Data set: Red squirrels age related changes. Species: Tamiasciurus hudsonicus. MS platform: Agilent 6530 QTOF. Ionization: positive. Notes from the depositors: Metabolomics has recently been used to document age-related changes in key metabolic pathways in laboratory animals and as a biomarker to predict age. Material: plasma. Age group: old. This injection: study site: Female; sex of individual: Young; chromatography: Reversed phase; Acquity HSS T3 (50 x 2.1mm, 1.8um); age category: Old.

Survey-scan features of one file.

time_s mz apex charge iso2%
1181 503.335 4.7e4 1 7
1183 335.221 4.5e4 1 -
1184 301.217 2.4e4 1 8
1186 513.320 2.3e4 1 8
1186 291.196 1.8e4 1 -
1186 331.190 3.3e4 1 -
1191 235.170 2.0e4 1 -
1191 239.165 1.8e4 1 -
1192 261.147 4.2e4 1 -
1202 481.354 5.6e5 1 5
1202 503.336 2.2e5 1 6
1202 983.680 1.3e5 1 21
1202 565.306 2.9e4 1 10
1202 961.697 1.8e4 1 24
1206 261.147 3.7e4 1 -
1207 239.165 2.2e4 1 -
1208 333.205 2.0e4 - -
1212 281.173 3.6e5 1 2
1212 259.191 5.3e4 1 -
1212 129.055 5.0e4 1 1
1212 147.065 4.2e4 1 -
1214 241.181 3.2e4 1 -
1215 263.163 1.1e5 1 -
1215 335.220 2.1e4 1 -
1223 261.147 2.5e4 1 -
1223 279.231 2.3e4 1 6
1224 337.236 1.6e5 1 3
1224 315.253 2.0e4 1 -
1224 297.243 1.9e4 1 -
1236 373.274 4.2e4 1 6
1236 431.278 3.4e4 1 -
1236 422.328 2.4e4 1 7
1236 355.264 2.2e4 1 -
1237 301.217 5.5e4 1 5
1237 365.138 2.3e4 1 -
1248 301.142 1.2e5 1 3
1248 279.162 3.1e4 1 -
1249 317.210 2.1e4 1 -
1251 289.156 2.0e4 1 -
1253 335.126 5.2e4 1 3
1258 301.143 2.1e5 1 2
1258 279.161 4.3e4 1 -
1258 205.086 2.5e4 1 -
1258 149.023 2.0e4 1 -
1258 579.294 1.7e4 1 -
1268 313.217 2.6e4 1 -
1269 424.343 4.0e4 1 -
1269 317.210 2.7e4 - -
1274 275.163 1.9e4 1 -
1274 333.204 1.7e4 1 -
1274 293.209 2.4e4 1 -
1277 357.204 7.3e4 1 4
1277 301.217 5.0e4 1 6
1277 265.178 4.5e4 1 -
1277 339.251 5.5e4 1 -
1278 309.205 3.5e4 1 -
1279 347.255 1.9e4 1 -
1279 277.217 1.7e4 1 9
1283 317.210 5.5e4 1 -
1284 400.342 2.9e4 1 -
1288 269.210 2.6e4 1 -
1291 84.960 3.4e4 1 -
1292 295.225 4.5e4 1 -
1292 255.231 1.9e4 1 -
1293 339.193 3.7e4 1 -
1294 293.209 2.1e4 1 -
1295 426.358 3.9e4 1 8
1295 319.225 2.5e5 1 -
1295 279.232 1.9e5 1 3
1295 349.235 6.4e4 1 -
1297 317.209 8.5e4 1 -
1298 579.422 1.8e4 1 -
1298 341.209 4.1e4 1 -
1299 468.309 5.6e4 1 5
1299 343.224 2.2e4 1 10
1299 490.291 2.1e4 1 -
1299 285.221 1.7e4 1 -
1300 443.242 2.2e4 1 -
1302 295.226 4.1e4 - -
1302 277.216 1.8e4 1 -
1303 518.325 5.1e5 1 5
1303 540.307 2.6e5 1 6
1303 335.220 1.0e5 1 -
1303 278.639 5.0e4 2 -
1304 445.293 2.3e4 1 11
1305 476.278 4.1e4 1 -
1305 429.298 2.7e4 1 -
1307 319.225 3.8e5 1 -
1307 309.205 2.3e5 1 -
1307 297.243 9.5e4 1 -
1307 279.232 5.9e4 1 -
1307 199.169 3.1e4 1 -
1307 111.117 1.8e4 1 -
1308 315.233 3.7e4 1 -
1310 579.423 2.5e4 1 -
1310 321.241 2.7e5 1 -
1310 380.257 4.2e4 1 5
1310 281.247 3.9e4 1 -
1310 280.159 3.1e4 1 -
1310 361.236 3.1e4 1 -
1310 339.160 3.0e4 1 -
1310 343.223 2.7e4 1 -
1310 581.439 2.7e4 1 -
1311 559.457 2.4e4 1 -
1312 540.308 7.9e5 1 6
1312 278.640 1.1e5 2 -
1312 537.299 9.3e4 2 -
1312 795.954 3.8e4 2 -
1313 518.326 2.5e6 1 6
1313 546.284 2.5e4 2 -
1313 287.627 1.8e4 2 -
1315 476.279 1.4e5 1 5
1315 498.260 3.0e4 1 -
1315 425.217 2.2e4 1 -
1315 301.217 6.7e4 1 5
1316 516.305 4.6e4 1 -
1316 494.325 7.9e4 1 6
1317 373.235 5.3e4 1 -
1318 319.225 1.5e5 1 -
1318 279.231 3.2e4 1 -
1321 520.341 1.5e6 1 6
1321 542.324 4.5e5 1 -
1321 279.648 1.1e5 2 -
1321 539.314 3.9e4 2 -
1321 288.634 2.1e4 2 -
1322 544.341 3.0e5 1 6
1322 482.326 1.6e5 1 5
1322 341.209 2.0e4 1 -
1323 566.322 1.0e5 1 -
1323 504.307 6.7e4 1 6
1323 568.339 3.9e4 1 -
1323 291.647 2.6e4 2 -
1323 500.276 1.9e4 - -
1323 478.294 8.4e4 1 5
1324 502.294 5.4e4 1 -
1324 385.292 2.4e4 1 -
1325 526.296 2.1e4 1 -
1325 440.242 1.4e5 1 -
1325 418.260 7.0e4 1 6
1325 143.959 2.8e4 - -
1325 184.985 2.3e4 - -
1326 337.236 1.2e5 1 4
1326 429.320 9.1e4 1 6
1326 297.243 2.6e4 1 -
1326 321.241 9.5e4 1 -
1326 311.258 2.2e4 1 -
1326 281.248 2.2e4 1 -
1327 473.345 1.1e5 1 -
1327 468.390 2.8e4 1 -
1327 279.648 1.1e5 2 -
1327 517.372 5.6e4 - -
1327 288.634 2.5e4 2 -
1327 512.415 1.7e4 1 -
1328 542.324 6.1e5 1 -
1328 539.314 7.9e4 2 -
1328 798.980 3.8e4 2 -
1328 548.300 2.8e4 2 -
1329 520.342 3.6e6 1 6
1330 544.341 6.6e5 1 5
1330 568.340 6.1e4 1 -
1330 566.323 8.8e4 1 -
1330 997.627 6.5e4 1 -
1330 561.397 2.0e4 1 13
1330 551.314 1.9e4 2 -
1331 478.295 2.2e5 1 5
1331 500.276 3.4e4 1 -
1331 526.295 2.2e4 - -
1331 502.295 7.0e4 1 -
1331 527.309 2.5e4 2 -
1332 496.341 8.8e5 1 5
1332 518.323 2.0e5 1 -
1332 991.671 5.1e4 1 19
1332 283.263 1.8e4 1 -
1332 267.647 3.8e4 2 -
1333 508.340 2.8e4 1 8
1334 323.256 3.1e4 1 -
1336 387.252 9.6e4 1 -
1336 125.986 7.5e4 - -
1336 546.358 6.6e4 1 -
1336 84.960 3.1e4 - -
1336 184.986 2.7e4 1 38
1336 365.269 2.6e4 1 -
1336 347.259 1.9e4 1 -
1336 321.241 4.6e4 1 -
1336 143.959 3.3e4 - -
1337 570.355 2.2e4 1 10
1338 267.647 1.0e5 2 -
1338 515.312 9.5e4 2 -
1338 765.984 1.9e4 2 -
1338 276.634 1.8e4 2 -
1338 518.322 6.9e5 1 -
1338 762.976 4.7e4 2 -
1338 524.300 3.5e4 2 -
1338 525.299 2.1e4 2 -
1338 772.467 1.7e4 2 -
1339 496.340 3.7e6 1 5
1339 991.671 1.9e6 1 19
1340 522.356 1.7e5 1 -
1340 454.293 4.0e4 1 5
1342 546.356 5.2e5 1 6
1342 540.320 2.3e4 2 -
1342 568.338 2.6e5 1 -
1342 292.655 3.9e4 2 -
1343 504.311 2.5e4 1 -
1343 341.266 2.0e4 1 -
1343 570.354 6.9e4 1 -
1343 592.338 4.1e4 1 -
1344 125.986 6.4e4 - -
1344 385.293 2.7e4 1 -
1344 429.318 2.6e4 1 -
1344 529.347 1.9e4 - -
1344 528.322 1.7e4 - -
1345 329.246 1.9e4 1 -
1345 473.345 1.8e4 1 -
1346 544.339 6.0e5 1 -
1346 280.655 1.0e5 2 -
1346 541.328 7.5e4 2 -
1346 289.641 3.3e4 2 -
1346 550.315 3.1e4 2 -
1346 802.000 2.6e4 2 -
1346 522.356 2.2e6 1 6
1347 354.410 2.0e4 1 -
1347 480.310 1.4e5 1 5
1347 502.292 3.2e4 1 -
1348 970.672 1.9e4 1 24
1348 184.985 2.9e4 1 -
1348 548.371 2.6e4 - -
1349 143.959 3.5e4 - -
1349 84.960 2.6e4 - -
1350 367.190 5.5e4 1 39
1350 308.191 2.6e4 - -
1350 329.246 2.5e4 1 -
1350 267.164 1.8e4 - -
1351 594.353 2.0e4 1 -
1351 274.655 3.8e4 2 -
1352 510.357 4.8e5 1 5
1352 532.339 3.4e5 1 5
1352 377.267 2.5e5 1 4
1352 365.266 3.8e4 1 -
1352 355.284 3.2e4 1 -
1354 482.361 3.7e4 - -
1354 293.663 2.2e4 2 -
1354 570.355 6.7e5 1 6
1354 548.372 3.9e5 1 6
1354 504.343 6.5e4 1 -
1354 351.253 3.7e4 - -
1354 415.283 3.6e4 1 -
1354 465.322 2.0e4 1 -
1355 335.153 1.1e5 1 38
1355 317.180 1.0e5 1 -
1355 595.405 8.0e4 1 11
1355 323.197 6.2e4 1 -
1355 491.336 5.0e4 1 14
1355 558.355 3.6e4 - -
1355 518.324 3.4e4 - -
1355 536.372 2.4e4 1 -
1355 301.212 2.4e4 1 -
1355 333.153 2.1e4 1 -
1355 463.339 2.1e4 - -
1355 461.325 2.0e4 1 -
1355 473.326 2.0e4 1 -
1355 279.233 8.2e5 1 3
1355 261.222 1.1e5 1 -
1355 475.339 6.1e4 1 17
1355 449.328 2.7e4 - -
1355 243.211 2.4e4 1 -
1355 542.324 1.8e4 - -
1356 546.355 1.5e6 1 -
1356 524.373 9.1e5 1 5
1357 420.775 4.8e4 1 -
1357 337.271 2.6e4 1 -
1357 543.344 2.1e4 2 -
1357 482.328 3.1e4 - -
1358 335.253 2.9e4 1 -
1358 530.361 3.1e4 - -
1358 531.372 1.7e4 - -
1359 508.376 4.2e4 1 -
1359 352.180 2.1e4 - -
1359 293.180 1.7e4 1 -
1359 304.260 6.5e4 - -
1359 282.279 5.8e4 1 -
1359 125.986 5.5e4 1 -
1359 353.265 4.2e4 1 -
1359 879.741 4.1e4 1 20
1359 671.573 2.2e4 1 17
1359 84.960 2.2e4 - -
1360 441.298 1.2e5 - -
1360 143.959 3.3e4 - -
1360 184.986 2.9e4 1 38
1360 269.227 2.5e4 - -
1360 419.315 1.8e4 1 -
1360 303.232 8.0e4 - -
1360 441.205 2.6e4 - -
1360 257.227 2.2e4 1 -
1361 432.775 2.5e4 2 -
1361 543.344 7.7e4 2 -
1361 808.033 1.7e4 1 -
1362 524.372 2.8e6 1 6
1362 805.025 3.8e4 2 -
1362 552.331 3.4e4 2 -
1363 482.325 9.6e4 1 5
1363 290.649 2.1e4 2 -
1363 281.663 6.9e4 2 -
1363 504.308 2.2e4 1 -
1364 329.248 2.0e4 1 -
1364 421.782 2.7e4 2 -
1364 351.243 1.8e4 - -
1365 546.354 2.5e6 1 6
1365 273.258 8.5e4 1 -
1365 305.247 4.1e4 1 -
1365 441.299 2.3e4 1 -
1365 379.283 3.7e5 1 3
1365 828.535 1.8e4 1 -
1365 357.299 1.8e4 1 -
1366 572.370 3.9e5 1 11
1366 550.387 2.7e5 1 11
1366 281.247 6.7e4 - -
1366 550.616 2.1e4 1 -
1366 263.237 2.0e4 1 -
1366 443.312 1.9e4 1 -
1366 542.324 1.8e4 - -
1366 411.251 8.7e4 1 -
1366 325.213 5.1e4 1 -
1366 289.252 2.4e4 1 -
1366 376.171 1.8e4 1 -
1366 308.294 1.7e4 - -
1367 599.435 6.7e4 1 -
1367 362.191 2.4e4 1 -
1367 631.453 2.3e4 1 -
1367 629.439 1.7e4 1 -
1367 463.341 1.6e4 - -
1367 337.168 1.1e5 1 39
1367 319.195 9.6e4 1 -
1367 477.356 5.4e4 1 -
1368 560.370 2.0e5 1 -
1368 625.444 6.2e4 1 20
1368 335.167 1.9e4 1 -
1370 506.290 2.6e4 - -
1370 466.330 4.6e4 - -
1370 470.334 1.6e4 - -
1371 538.388 1.4e5 1 -
1371 143.959 4.6e4 - -
1371 184.985 3.7e4 1 40
1371 84.960 2.4e4 - -
1371 145.954 1.6e4 - -
1373 395.221 9.1e4 1 39
1373 469.333 6.0e4 - -
1373 295.195 4.6e4 1 -
1373 336.222 3.9e4 1 -
1373 354.196 2.4e4 1 51
1373 532.375 1.6e5 1 5
1373 468.346 8.5e4 - -
1373 510.392 8.0e4 1 -
1373 503.371 6.1e4 1 13
1373 490.329 3.0e4 - -
1373 379.218 2.6e4 1 12
1373 732.479 2.5e4 1 16
1373 551.432 2.0e4 - -
1374 307.264 4.0e4 1 -
1374 351.228 3.8e4 - -
1374 345.211 3.2e4 1 -
1374 523.362 2.8e4 - -
1374 363.185 2.6e4 1 39
1374 306.276 1.9e4 - -
1374 431.316 3.6e4 1 21
1374 858.580 1.9e4 1 27
1376 125.986 6.0e4 - -
1376 143.959 4.3e4 - -
1376 184.986 3.6e4 - -
1376 145.955 1.7e4 - -
1377 339.184 2.7e4 1 45
1378 879.743 2.2e5 1 19
1378 321.211 9.3e4 1 -
1378 671.574 7.4e4 1 14
1378 364.207 5.2e4 - -
1378 546.355 3.4e4 - -
1378 283.263 3.2e4 - -
1378 327.228 2.9e4 1 -
1378 836.550 2.8e4 1 -
1378 362.236 2.5e4 - -
1378 615.456 2.4e4 1 -
1378 378.204 2.3e4 - -
1378 613.443 2.1e4 - -
1378 832.526 2.0e4 1 -
1378 365.215 1.8e4 - -
1378 332.294 3.5e5 1 2
1378 310.311 2.4e5 1 3
1378 380.210 1.1e5 1 39
1378 381.297 8.2e4 - -
1378 603.466 6.0e4 1 -
1378 382.296 2.0e4 - -
1378 856.567 1.9e4 1 -
1379 834.533 4.2e4 - -
1379 625.445 4.1e4 1 -
1379 812.543 3.8e4 1 -
1379 574.386 3.0e5 1 6
1379 552.403 1.2e5 1 6
1379 121.051 4.2e4 1 -
1381 293.248 4.4e5 1 3
1381 261.221 3.4e4 1 -
